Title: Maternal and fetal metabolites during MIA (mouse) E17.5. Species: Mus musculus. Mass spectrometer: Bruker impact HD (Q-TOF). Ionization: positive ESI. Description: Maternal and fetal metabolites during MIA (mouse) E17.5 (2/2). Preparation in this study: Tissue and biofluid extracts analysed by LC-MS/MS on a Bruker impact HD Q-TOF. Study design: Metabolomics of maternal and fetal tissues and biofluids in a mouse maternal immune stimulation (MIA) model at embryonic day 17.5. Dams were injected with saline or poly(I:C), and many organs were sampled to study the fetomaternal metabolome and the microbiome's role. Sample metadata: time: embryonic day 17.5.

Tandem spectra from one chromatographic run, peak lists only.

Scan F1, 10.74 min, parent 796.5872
(655.5620) 100; (184.0733) 76; (796.5928) 65; (656.5746) 46; (792.5522) 27; (793.5577) 15; (793.5011) 14; (185.0730) 14; (782.5667) 10; (109.1054) 9

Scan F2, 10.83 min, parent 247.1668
(124.0860) 100; (247.1695) 62; (165.1149) 24; (117.9579) 18; (130.0820) 12; (79.0059) 6; (101.8833) 6; (206.1347) 6

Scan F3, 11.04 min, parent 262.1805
(262.1816) 100; (219.1266) 13; (220.1640) 10; (203.1019) 8; (244.1219) 7; (189.0935) 7

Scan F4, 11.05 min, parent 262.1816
(262.1823) 100; (245.1531) 46; (153.0888) 24; (164.1062) 24; (185.8876) 22; (231.0323) 20; (210.8839) 19; (192.8500) 18; (157.9883) 15; (123.1072) 15

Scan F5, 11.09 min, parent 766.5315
(623.5049) 100; (764.5223) 56; (184.0730) 53; (624.5072) 45; (185.0751) 12; (762.5963) 12; (763.6012) 11; (625.5106) 11; (766.5301) 8; (186.0779) 7

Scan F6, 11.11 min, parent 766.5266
(623.5036) 100; (184.0730) 65; (764.5238) 54; (624.5080) 40; (763.5960) 21; (762.5954) 21; (185.0781) 14; (625.5109) 11; (186.0779) 10; (766.5325) 7

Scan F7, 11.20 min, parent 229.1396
(229.1395) 100; (115.9645) 27; (119.9716) 18; (163.9657) 16; (181.9482) 12; (96.0908) 10; (153.1420) 10; (211.1298) 10; (193.1589) 10; (95.0483) 8

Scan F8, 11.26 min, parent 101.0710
(101.0712) 100; (98.0091) 30

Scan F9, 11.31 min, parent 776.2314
(371.0991) 100; (355.0696) 71; (299.0616) 69; (184.0724) 55; (285.0151) 55; (372.1040) 41; (445.1212) 37; (772.5150) 31; (223.0612) 30; (359.0305) 30

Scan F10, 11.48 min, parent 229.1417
(229.1402) 100; (119.9736) 16; (163.9687) 12; (216.0744) 11; (169.0829) 9; (211.1239) 6; (118.9658) 6; (145.9569) 5; (186.9740) 5; (198.0929) 5

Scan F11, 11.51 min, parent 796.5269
(796.5289) 100; (793.4929) 48; (753.4825) 34; (184.0721) 26; (164.0081) 22; (655.5105) 21; (754.4948) 20; (656.5115) 19; (652.5396) 17; (794.5007) 11

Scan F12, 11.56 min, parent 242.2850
(242.2858) 100; (90.9745) 11; (143.0821) 11; (172.1133) 11; (240.2921) 10; (82.9451) 8; (197.9881) 7; (85.1002) 7; (234.0291) 6

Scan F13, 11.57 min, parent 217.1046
(217.1047) 100; (133.9365) 12; (83.0834) 8; (176.9559) 8; (187.9866) 5

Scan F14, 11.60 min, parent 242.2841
(242.2863) 100; (113.0994) 21; (87.0066) 20; (144.0988) 18; (161.1370) 9; (109.1044) 8; (156.9983) 8; (83.0865) 6

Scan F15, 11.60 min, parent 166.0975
(166.0957) 100; (124.0895) 45; (133.0693) 13; (108.0893) 10; (87.0450) 10; (85.0390) 8; (95.0230) 5

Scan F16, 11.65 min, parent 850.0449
(808.0009) 100; (850.0347) 32; (184.0724) 27; (809.0018) 19; (671.4819) 14; (807.9354) 11; (795.5068) 10; (810.0031) 9; (649.5152) 9; (672.5115) 8

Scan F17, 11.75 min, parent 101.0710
(101.0710) 100; (98.9932) 5

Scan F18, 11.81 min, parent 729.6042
(264.2692) 100; (184.0732) 51; (710.5920) 48; (548.5403) 29; (265.2722) 25; (711.5923) 22; (282.2800) 18; (549.5433) 14; (252.2684) 12; (566.5471) 8

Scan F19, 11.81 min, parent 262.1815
(262.1812) 100; (237.9991) 12; (80.9500) 10; (233.9007) 10; (161.1130) 10; (147.0843) 9; (162.0463) 8; (219.8834) 8; (162.9812) 7; (220.1494) 5

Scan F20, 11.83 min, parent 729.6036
(264.2686) 100; (184.0725) 80; (710.5968) 48; (548.5419) 28; (265.2705) 24; (711.5943) 18; (549.5457) 14; (282.2794) 10; (530.5321) 8; (729.5934) 8

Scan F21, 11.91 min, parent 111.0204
(106.0159) 100; (97.0113) 96; (88.0064) 64; (78.9990) 36; (101.0105) 34; (107.0139) 33; (100.0144) 30; (109.0187) 22; (100.8805) 18

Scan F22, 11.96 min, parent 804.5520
(184.0735) 100; (804.5478) 84; (621.4891) 28; (146.9812) 25; (745.4794) 24; (622.4886) 13; (746.4835) 9; (599.5011) 7; (86.0977) 6; (313.2731) 5

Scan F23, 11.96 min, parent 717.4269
(497.2810) 100; (717.4244) 47; (498.2838) 18; (151.1135) 7; (383.0516) 7; (441.2278) 6; (385.1427) 6; (168.0376) 5; (344.2480) 5; (198.9193) 5

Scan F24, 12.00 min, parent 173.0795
(173.0796) 100; (128.1082) 14; (88.0773) 6; (155.0678) 6

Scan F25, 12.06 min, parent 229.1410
(229.1410) 100; (186.9822) 17; (181.9879) 12; (147.9523) 12; (167.1058) 9; (141.9801) 8; (212.1336) 7; (149.0713) 7; (183.0703) 6; (148.0895) 6

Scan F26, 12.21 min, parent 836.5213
(836.5170) 100; (184.0750) 37; (167.9814) 11; (373.2101) 11; (832.5953) 10; (651.5379) 8; (833.5919) 8; (652.5475) 7; (834.6088) 7; (185.9936) 6

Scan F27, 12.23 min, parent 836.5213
(836.5147) 100; (184.0723) 29; (373.2137) 13; (487.2182) 13; (832.5695) 11; (552.2536) 10; (185.9892) 9; (167.9829) 7; (509.2061) 7; (651.5378) 7

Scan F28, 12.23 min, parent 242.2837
(242.2867) 100; (186.9776) 7; (215.1137) 7; (133.0771) 6; (219.1350) 5

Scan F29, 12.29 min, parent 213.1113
(213.1127) 100; (130.0882) 25; (131.0870) 15; (117.0719) 8; (170.1765) 8; (195.9674) 6; (152.9341) 6; (171.1985) 5; (195.1299) 5; (102.0900) 4

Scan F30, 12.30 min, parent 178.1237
(178.1247) 100; (119.0478) 21; (135.9249) 13; (129.9863) 10; (174.0053) 10; (133.9759) 8; (135.9897) 8; (137.9222) 8; (102.9493) 6; (161.1084) 6
